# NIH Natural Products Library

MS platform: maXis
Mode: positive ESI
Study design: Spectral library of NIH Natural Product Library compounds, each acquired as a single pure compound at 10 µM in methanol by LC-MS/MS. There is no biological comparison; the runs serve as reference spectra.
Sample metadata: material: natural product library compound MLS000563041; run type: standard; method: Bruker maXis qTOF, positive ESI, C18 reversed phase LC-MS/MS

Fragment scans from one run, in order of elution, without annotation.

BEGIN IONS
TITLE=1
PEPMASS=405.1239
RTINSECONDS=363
103.031 38
103.058 63
133.066 100
147.822 21
171.928 46
206.210 7
215.160 43
222.963 42
225.887 33
234.246 63
270.873 7
282.879 43
283.260 57
293.153 32
342.304 50
END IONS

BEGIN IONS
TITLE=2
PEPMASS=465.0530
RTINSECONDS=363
162.972 32
177.002 29
232.926 27
236.987 34
241.877 23
243.011 19
263.063 16
288.000 25
295.198 25
299.123 27
307.017 25
308.150 24
325.008 13
339.112 23
365.148 35
381.076 11
382.103 13
383.149 13
399.166 15
401.160 28
402.177 12
405.173 18
409.660 25
419.108 23
419.177 100
420.188 11
438.189 25
463.273 18
END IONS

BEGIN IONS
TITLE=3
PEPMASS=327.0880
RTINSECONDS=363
105.063 14
109.977 23
117.069 22
123.002 13
125.978 16
137.023 18
151.114 14
165.018 100
165.113 5
165.202 12
166.014 14
171.975 15
183.029 59
234.993 14
252.762 22
269.073 31
270.082 14
285.149 23
289.065 16
END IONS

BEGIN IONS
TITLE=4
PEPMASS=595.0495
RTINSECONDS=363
131.072 60
144.138 34
168.976 47
176.877 35
213.072 39
240.918 37
265.001 23
342.849 47
365.131 45
371.157 34
373.157 57
374.157 46
396.668 19
400.981 35
412.286 35
414.925 45
419.120 39
471.236 23
476.005 41
483.135 24
505.377 35
507.034 37
533.599 39
541.239 23
552.339 37
591.385 36
592.399 100
593.431 41
END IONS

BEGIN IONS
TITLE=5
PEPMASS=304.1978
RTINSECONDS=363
133.920 61
212.242 100
213.249 43
224.869 39
283.009 54
289.159 33
END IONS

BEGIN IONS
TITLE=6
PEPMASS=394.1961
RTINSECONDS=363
211.054 66
219.903 100
279.062 90
319.179 32
326.143 71
357.133 71
391.158 76
END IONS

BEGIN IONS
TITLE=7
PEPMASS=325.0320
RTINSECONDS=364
105.072 9
119.083 15
123.007 28
123.082 12
153.130 13
158.899 16
162.931 14
162.974 14
164.995 15
165.019 100
165.076 15
166.025 14
178.943 13
183.031 13
185.062 9
191.029 11
199.032 15
269.076 10
END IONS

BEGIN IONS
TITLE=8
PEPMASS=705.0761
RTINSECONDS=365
102.872 31
177.116 41
286.072 47
337.100 30
355.146 47
357.146 33
358.130 45
359.109 24
359.162 30
361.187 46
371.162 100
371.729 20
372.170 51
375.256 25
391.151 31
421.213 34
422.227 37
437.199 28
451.154 36
457.151 34
511.076 26
540.838 18
572.070 13
573.084 32
616.401 41
649.161 36
661.455 36
677.066 21
END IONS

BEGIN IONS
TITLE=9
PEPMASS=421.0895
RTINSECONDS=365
121.080 37
133.026 25
141.094 39
146.983 100
156.981 36
163.036 25
203.045 39
207.061 27
220.935 30
221.060 38
222.061 39
241.274 21
243.127 31
250.175 32
304.111 38
311.015 28
321.078 28
321.140 69
324.374 22
355.134 24
357.136 26
357.196 32
363.168 16
367.146 29
372.259 30
401.171 30
407.862 33
419.203 39
END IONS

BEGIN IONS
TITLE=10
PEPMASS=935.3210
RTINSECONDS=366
146.981 8
160.134 5
182.937 5
207.158 7
277.745 6
284.009 5
284.767 7
321.145 13
323.144 6
343.038 7
357.147 5
366.822 6
419.187 19
420.179 5
420.393 5
421.231 100
422.238 36
423.228 5
439.141 7
488.897 7
510.253 5
514.091 6
556.375 5
599.374 6
641.320 6
705.056 5
738.992 8
799.311 5
END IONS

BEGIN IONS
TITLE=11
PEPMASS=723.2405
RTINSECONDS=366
107.960 21
135.000 28
156.944 20
243.947 28
291.055 29
302.922 19
326.895 24
357.149 23
364.941 27
371.159 100
371.200 21
373.144 26
373.173 37
401.173 23
416.144 22
428.862 19
440.155 30
441.174 19
465.045 19
489.043 24
505.982 19
522.469 20
580.105 26
581.074 23
587.843 22
657.112 23
673.028 20
720.380 29
END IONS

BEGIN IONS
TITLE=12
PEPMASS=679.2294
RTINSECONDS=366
128.958 62
200.864 47
242.956 61
267.190 48
305.226 62
312.291 48
325.109 52
350.230 62
357.147 52
358.141 56
360.839 52
371.160 100
373.150 47
392.116 39
420.193 67
435.225 56
470.076 77
484.204 52
501.114 74
505.132 59
524.285 45
532.824 44
537.395 42
576.186 52
582.840 42
601.076 47
626.374 41
677.450 53
END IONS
